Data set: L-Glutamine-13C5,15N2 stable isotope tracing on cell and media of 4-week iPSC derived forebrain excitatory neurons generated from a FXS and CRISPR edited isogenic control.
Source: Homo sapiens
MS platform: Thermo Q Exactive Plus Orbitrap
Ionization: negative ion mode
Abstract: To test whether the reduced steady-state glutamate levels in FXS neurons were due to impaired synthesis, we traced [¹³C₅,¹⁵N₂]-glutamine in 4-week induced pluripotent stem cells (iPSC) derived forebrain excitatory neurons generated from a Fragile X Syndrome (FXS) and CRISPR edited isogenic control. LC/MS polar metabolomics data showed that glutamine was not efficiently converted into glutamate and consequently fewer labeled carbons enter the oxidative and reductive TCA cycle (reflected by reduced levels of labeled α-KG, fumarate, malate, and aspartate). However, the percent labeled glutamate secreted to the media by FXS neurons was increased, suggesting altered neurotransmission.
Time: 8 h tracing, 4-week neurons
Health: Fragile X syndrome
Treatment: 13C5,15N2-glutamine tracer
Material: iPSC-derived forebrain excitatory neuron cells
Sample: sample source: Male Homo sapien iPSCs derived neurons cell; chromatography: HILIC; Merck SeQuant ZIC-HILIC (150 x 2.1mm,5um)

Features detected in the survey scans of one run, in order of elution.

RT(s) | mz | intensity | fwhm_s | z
396 | 466.103 | 2.1e5 | 11 | 1
398 | 115.075 | 4.9e5 | 103 | -
398 | 132.029 | 1.7e5 | 16 | -
398 | 144.066 | 1.1e5 | 52 | -
398 | 163.024 | 1.1e5 | 14 | -
398 | 168.033 | 9.3e4 | 17 | -
398 | 207.088 | 8.8e4 | 9 | -
398 | 136.990 | 7.1e4 | 27 | -
398 | 477.126 | 6.1e4 | 13 | 1
399 | 253.091 | 3.5e5 | 8 | -
399 | 685.247 | 3.0e5 | 9 | 1
399 | 563.229 | 2.0e5 | 11 | 1
399 | 119.072 | 1.8e5 | 14 | -
399 | 222.077 | 1.3e5 | 14 | -
399 | 123.978 | 1.2e5 | 63 | -
399 | 304.981 | 1.2e5 | 13 | -
399 | 133.065 | 9.8e4 | 88 | -
399 | 155.045 | 7.9e4 | 23 | -
399 | 146.046 | 7.6e4 | 10 | -
399 | 215.068 | 6.8e4 | 13 | -
399 | 380.093 | 6.7e4 | 11 | -
399 | 138.019 | 6.3e4 | 39 | -
399 | 378.097 | 1.8e5 | 11 | -
400 | 216.089 | 4.0e5 | 27 | -
400 | 180.057 | 3.4e5 | 10 | -
400 | 228.089 | 2.8e5 | 13 | -
400 | 224.094 | 2.5e5 | 14 | -
400 | 282.099 | 2.0e5 | 11 | 1
400 | 212.056 | 2.0e5 | 11 | -
400 | 335.100 | 1.5e5 | 13 | 1
400 | 212.075 | 1.4e5 | 96 | -
400 | 84.019 | 1.3e5 | 11 | -
400 | 244.084 | 1.2e5 | 3 | -
400 | 230.068 | 1.2e5 | 3 | -
400 | 190.062 | 1.1e5 | 13 | -
400 | 132.039 | 1.1e5 | 9 | -
400 | 109.028 | 1.0e5 | 16 | -
400 | 97.003 | 9.3e4 | 21 | -
400 | 168.041 | 9.2e4 | 9 | -
400 | 231.100 | 8.3e4 | 6 | -
400 | 108.032 | 8.0e4 | 23 | -
400 | 227.104 | 8.0e4 | 6 | -
400 | 271.095 | 7.8e4 | 6 | -
400 | 248.079 | 7.7e4 | 7 | -
400 | 84.044 | 7.6e4 | 33 | -
400 | 144.019 | 7.3e4 | 9 | -
400 | 245.115 | 7.1e4 | 4 | -
400 | 186.113 | 6.9e4 | 16 | -
400 | 99.055 | 6.6e4 | 7 | -
400 | 240.100 | 6.1e4 | 4 | -
400 | 446.094 | 6.0e4 | 11 | 1
401 | 403.173 | 1.5e5 | 10 | -
401 | 262.039 | 9.3e4 | 10 | -
401 | 561.150 | 7.4e4 | 11 | 1
402 | 208.993 | 3.8e5 | 14 | -
402 | 286.971 | 1.9e5 | 11 | -
402 | 154.061 | 1.9e5 | 44 | -
402 | 278.125 | 1.5e5 | 16 | -
402 | 472.230 | 1.3e5 | 11 | 1
402 | 162.055 | 1.0e5 | 23 | -
402 | 264.088 | 9.4e4 | 11 | -
402 | 312.172 | 8.6e4 | 17 | -
402 | 207.996 | 8.4e4 | 11 | -
402 | 748.232 | 7.7e4 | 10 | -
402 | 234.062 | 6.5e4 | 11 | -
402 | 336.022 | 5.5e4 | 13 | -
403 | 405.105 | 3.6e5 | 18 | 1
403 | 440.148 | 2.1e5 | 14 | 1
403 | 294.099 | 1.9e5 | 10 | -
403 | 181.063 | 1.8e5 | 13 | -
403 | 336.899 | 1.3e5 | 14 | -
403 | 413.999 | 1.3e5 | 12 | -
403 | 389.143 | 1.2e5 | 12 | -
403 | 362.018 | 9.9e4 | 10 | -
403 | 596.214 | 9.2e4 | 10 | 1
403 | 324.109 | 8.8e4 | 11 | -
403 | 406.903 | 8.3e4 | 20 | -
403 | 377.136 | 7.6e4 | 10 | -
403 | 108.020 | 7.2e4 | 13 | -
403 | 185.117 | 6.6e4 | 35 | -
403 | 342.141 | 6.5e4 | 10 | -
403 | 524.071 | 6.5e4 | 13 | 1
403 | 170.081 | 6.4e4 | 52 | -
403 | 292.892 | 6.3e4 | 20 | -
403 | 370.027 | 5.6e4 | 11 | -
404 | 361.141 | 2.4e5 | 10 | -
405 | 186.086 | 5.0e5 | 13 | -
405 | 119.049 | 3.9e5 | 14 | -
405 | 586.180 | 3.9e5 | 11 | 1
405 | 265.148 | 2.0e5 | 19 | 1
405 | 220.083 | 2.0e5 | 14 | -
405 | 79.956 | 1.8e5 | 17 | -
405 | 564.184 | 1.8e5 | 10 | 1
405 | 522.184 | 1.6e5 | 13 | 1
405 | 107.049 | 1.3e5 | 19 | -
405 | 292.141 | 1.1e5 | 16 | -
405 | 421.079 | 1.1e5 | 19 | 1
405 | 594.211 | 9.6e4 | 15 | -
405 | 329.030 | 9.0e4 | 13 | -
405 | 139.006 | 8.6e4 | 21 | -
